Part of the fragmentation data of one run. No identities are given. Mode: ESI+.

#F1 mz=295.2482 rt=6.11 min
strong (>30%): 151.1111 277.2157
medium (5-30%): 97.0658 107.0852 119.0854 123.1193 125.0944 133.0991 135.1178 137.0947 147.1166 149.1313 150.1343 152.1141 153.0912 161.1333 163.1498 175.1165 175.1508 176.1163 177.1298 179.1434 180.1485 189.1291 193.1229 207.1347 215.0185 221.1538 231.2107 241.1973 249.2213 250.2272 259.2071 260.2033 278.0674 278.2201

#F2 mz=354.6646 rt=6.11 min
strong (>30%): 105.0330 163.0761 164.0756 294.1218
medium (5-30%): 135.1213 165.0838 235.1353 280.2366 281.1393 293.1194 302.2879 303.0731 313.1833 321.2817 324.0853 329.0651 336.2876 337.2373 338.2567 352.0819

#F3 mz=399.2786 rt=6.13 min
strong (>30%): 163.0767 199.0737 299.1622
medium (5-30%): 98.9811 101.0970 105.0335 143.0102 243.0990 300.1674
weak (<5%): 119.0848 121.0980 124.9953 129.0641 129.1025 130.0508 130.0689 147.1216 157.0982 164.0775 169.0284 177.1602 187.0352 197.1891 199.9515 200.0762 209.1584 225.0843 255.1402 264.2592 294.2023 301.1659 311.3062 337.2704 379.3426 380.2888 382.2640

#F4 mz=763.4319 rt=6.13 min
strong (>30%): 421.2336
medium (5-30%): 146.9807 221.0557 321.1418 365.1373 422.2370 423.2407
weak (<5%): 105.0319 122.1043 141.0875 160.9911 163.0767 203.0452 322.1447 366.1404 417.0801 421.1826 435.0733 437.0879 760.2150

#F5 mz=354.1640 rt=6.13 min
strong (>30%): 105.0335 163.0765 293.1168
medium (5-30%): 99.0860 106.0388 135.1191 164.0829 196.1213 199.0445 232.0894 243.0887 253.0936 265.2556 283.2671 293.2516 294.1241 295.1204 296.2691 300.1316 303.0734 306.2173 307.2620 313.1729 337.2923 352.2921

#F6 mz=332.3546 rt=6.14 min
strong (>30%): 105.0325 149.0592 240.2652
medium (5-30%): 91.0521 106.0478 109.1021 125.1327 132.9783 145.1221 150.0633 151.1129 185.1259 201.1256 209.0664 241.2663 310.1299 313.0956 313.1730 314.2576 317.2854

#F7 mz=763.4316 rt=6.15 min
strong (>30%): 421.2321
medium (5-30%): 105.0340 107.0966 119.0913 141.0931 146.9834 160.9917 179.0056 209.9989 227.1279 230.1200 246.1828 249.2275 283.2169 299.0579 319.1616 361.2173 363.1281 365.1384 422.2322 435.0860 436.0893 437.0978 438.0866 469.2600 497.2389 510.0640 516.4085 556.2622 575.2343 577.3344 598.3409 748.4166 761.2087 761.4406 761.4981

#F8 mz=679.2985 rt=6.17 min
strong (>30%): 337.1039 365.1363 366.1392
medium (5-30%): 338.1063
weak (<5%): 319.1924 337.2026 338.2033 339.1152 367.1425

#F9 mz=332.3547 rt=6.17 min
strong (>30%): 149.0597
medium (5-30%): 91.0544 105.0340 135.1167 150.0596 159.0751 161.1362 164.0356 167.1518 236.1610 240.2706 242.1953 249.2431 257.2412 295.0828 295.2158 315.2672 324.7050
weak (<5%): 97.9768 166.0996 212.0813 242.2772 293.2120

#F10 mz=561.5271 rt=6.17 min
strong (>30%): 91.0544 95.0878 109.1183 115.0750 127.1132 131.0821 135.1192 149.1348 167.1055 177.0861 186.1091 191.1799 201.1537 212.9827 245.1554 265.1682 277.1831 289.1430 293.2124 301.1347 302.1844 306.2521 313.2292 360.8394 363.2530 371.1852 372.2393 394.2356 399.2054 497.3230 503.0769 526.3823 539.0151 543.4773 559.1863 559.3256

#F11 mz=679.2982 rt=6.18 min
strong (>30%): 337.1050 365.1365
medium (5-30%): 338.1068 366.1410
weak (<5%): 337.2022 338.2047 367.1418 601.3258

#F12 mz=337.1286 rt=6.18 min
strong (>30%): 82.9199 95.0840 105.0022 105.0336 109.1018 130.9980 134.1064 135.1145 143.1124 167.0979 177.0624 177.1629 187.1440 221.1491 237.1490 250.0789 257.0883 258.0999 261.1014 262.2238 277.1535 282.0838 294.2024 295.2230 301.2107 303.2396 319.2007 320.1961 321.1574 330.0472 334.3376 335.1852 335.2222 335.2927

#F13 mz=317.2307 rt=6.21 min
strong (>30%): 149.0604
medium (5-30%): 95.0840 97.0659 105.0342 106.0376 141.0908 143.1017 150.0620 151.1103 153.1262 161.1306 177.0889 179.1441 179.1832 190.1643 200.1822 203.1774 219.2020 220.2158 221.2360 225.1859 229.0025 235.1454 245.1826 245.2263 257.1497 263.2375 264.1592 264.2361 273.1662 295.1137 296.7024 298.1476 314.2260

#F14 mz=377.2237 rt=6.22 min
strong (>30%): 297.2406 298.2409
medium (5-30%): 105.0347 110.9765 117.0713 125.0949 161.0951 177.0941 223.1315 251.2403 275.2535 285.1071 319.1972 322.7091 354.1745 354.2007 357.2079 357.2568 359.2588

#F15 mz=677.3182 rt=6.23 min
strong (>30%): 365.1362
medium (5-30%): 337.1057 338.1118 366.1404 367.1350
weak (<5%): 91.0582 93.0727 113.0958 142.1247 149.0618 163.0745 241.1428 244.1624 249.9499 268.0868 287.1856 307.2668 309.2343 335.1238 335.1815 336.9492 343.1525 344.1527 352.2800 388.2425 403.6750 485.2233 493.7249 521.3177 601.3210 620.8519 621.4168 657.4124 673.7618 674.4217 675.3913

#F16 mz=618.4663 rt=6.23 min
strong (>30%): 438.3584 439.3563
medium (5-30%): 91.0528 105.0694 110.0987 120.0828 121.0682 126.0887 138.0901 149.1155 157.1003 182.1058 208.1274 211.1125 211.1385 215.0391 244.1531 295.2229 321.2370 337.1018 337.2047 339.1074 360.7867 402.3419 442.2295 456.3722 466.3112 556.3279 567.4074 600.4131 601.4128 602.4164 608.3130 612.4391 615.3652 616.3649

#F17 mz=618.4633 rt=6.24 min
strong (>30%): 138.0911 337.1026 338.1046 438.3587 439.3618 600.4059
medium (5-30%): 94.0650 95.0723 105.0714 108.0830 122.1043 126.0902 133.0893 147.0806 207.1190 245.0797 301.1568 339.1088 344.2177 346.2050 355.2266 401.2339 420.3430 436.3390 456.3686 457.4619 468.3139 487.3048 493.7160 537.6588 555.3434 584.4308 585.5994 600.5947 601.4130 616.3469

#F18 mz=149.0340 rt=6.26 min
strong (>30%): 105.0331 121.0274
medium (5-30%): 100.9910 120.0806 123.0310 130.0099 133.0975 147.1182

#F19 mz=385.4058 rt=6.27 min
strong (>30%): 324.3237
medium (5-30%): 100.9950 107.0822 116.9638 129.1002 149.0960 187.1521 191.1030 227.1318 239.1370 251.0669 253.1062 254.0931 255.0983 256.0723 269.1816 270.1513 277.1367 282.0369 282.2774 293.2116 295.2262 306.2068 309.1048 319.2076 323.2664 324.2430 325.3268 326.3301 330.2493 337.1937 339.2669 382.4000 383.1974 383.3415 383.7152

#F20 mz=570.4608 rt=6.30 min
strong (>30%): 227.2004
medium (5-30%): 133.0872 149.0225 221.1361 228.2028 279.1583 371.2235 553.3947 554.3989
weak (<5%): 121.0302 177.1111 205.0862 229.2020 246.1672 271.2219 301.1391 315.2509 359.2776 383.2473 435.2101 435.7162 499.2743 555.4034 567.2124 567.3333 568.2175 568.3843 568.4240

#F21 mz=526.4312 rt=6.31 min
strong (>30%): 227.2008 509.3673
medium (5-30%): 228.2044 510.3704
weak (<5%): 125.0959 177.1122 221.1395 301.0450 301.1487 511.3399 511.3738 518.3349

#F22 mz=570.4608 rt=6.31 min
strong (>30%): 227.1994 553.3952
medium (5-30%): 127.1065 133.0848 136.9323 151.0885 151.1251 166.0864 205.0938 221.1386 228.2024 235.0776 283.1700 289.6808 291.2310 293.2584 321.2499 337.1005 367.1551 371.2293 413.2017 431.2250 432.6754 483.2753 499.2802 518.4255 535.3201 537.3408 550.3414 551.4147 554.3966 555.3961 559.8713 562.8369 567.2255 568.4394

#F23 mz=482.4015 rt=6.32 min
strong (>30%): 227.1997
medium (5-30%): 177.1137 228.2049 313.2735 395.2105 465.3418 466.3494
weak (<5%): 95.0840 97.1031 109.1100 111.0437 125.0927 135.0786 141.1140 155.1081 160.1074 225.1185 229.2100 247.2133 248.2146 272.2336 319.1828 330.1337 345.1922 361.1492 399.1538 421.2140 421.3119 425.3371 429.3526 438.3347 447.2698 463.2421 465.2982 467.1873 476.3422

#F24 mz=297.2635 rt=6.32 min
strong (>30%): 109.1021 123.1174 169.1221 170.1270 277.2191 279.2339 280.2364
medium (5-30%): 95.0529 95.0845 97.1020 121.1005 127.1130 131.0857 149.0997 149.1323 152.1191 153.0899 155.1426 160.1175 165.1324 167.1054 167.1801 173.1326 175.1487 189.1620 191.1470 195.1379 209.1561 237.1826 243.2104 249.2210 251.2376 257.2467 261.2181 278.2163 281.2395

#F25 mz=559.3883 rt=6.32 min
strong (>30%): 227.1267 261.1067 371.2421 397.2213 541.3376
medium (5-30%): 98.1048 105.0348 141.1279 144.0773 149.0638 165.0864 173.1536 174.1572 177.1126 199.1426 217.8030 228.1007 231.1859 243.1414 245.1434 247.1789 294.2227 319.2237 372.2439 373.2500 398.2274 410.2245 415.2348 416.2388 450.2656 453.3337 482.3186 499.3428 539.4121 542.3440 556.4411

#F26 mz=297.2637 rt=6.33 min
strong (>30%): 169.1231 279.2320
medium (5-30%): 95.0848 107.0850 109.1013 123.1168 127.1117 135.1172 137.1322 147.1161 153.1266 155.1430 161.1314 163.1483 170.1260 173.1319 209.1518 223.1714 233.2291 251.2358 261.2208 277.2168 278.2199 280.2341
weak (<5%): 111.0751 121.1013 124.1140 149.1333 151.1095 153.0910 175.1454 177.1661 179.1395 191.1451 195.1395 281.2339

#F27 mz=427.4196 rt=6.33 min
strong (>30%): 324.3263
medium (5-30%): 325.3304
weak (<5%): 326.3322

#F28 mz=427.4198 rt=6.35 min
strong (>30%): 324.3264
medium (5-30%): 325.3285
weak (<5%): 121.0674 143.0815 146.1082 146.9818 153.0942 203.1949 231.0077 254.1988 306.1792 324.3734 326.3310 367.2584 381.3318 385.1227 385.2125 392.3039 394.2279 395.2510 411.2845 425.3409

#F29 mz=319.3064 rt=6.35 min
strong (>30%): 87.0416 107.0411 107.0720 109.0997 125.1283 127.1126 132.0606 133.0884 149.0559 150.0624 151.0665 151.0958 165.1376 181.1547 186.0821 196.1186 201.1341 207.1734 212.1451 243.2004 247.2291 248.2492 263.2390 275.2074 316.1143 317.1474

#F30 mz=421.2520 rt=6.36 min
strong (>30%): 341.2656
medium (5-30%): 109.1021 117.0671 131.0686 133.0831 145.1030 151.0361 163.0710 164.0833 172.1445 201.1646 223.0959 223.1464 245.2293 253.2107 263.2445 319.2860 320.2851 341.2014 342.2716 343.2711 384.2804 398.2568 401.3019 405.3256 419.1782 419.2576 419.2786
weak (<5%): 149.0573 205.0270 205.0925 247.1603 258.9854 261.2075 287.1297 308.2178

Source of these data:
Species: Homo sapiens
MS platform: maXis
Material: skin swab
Title: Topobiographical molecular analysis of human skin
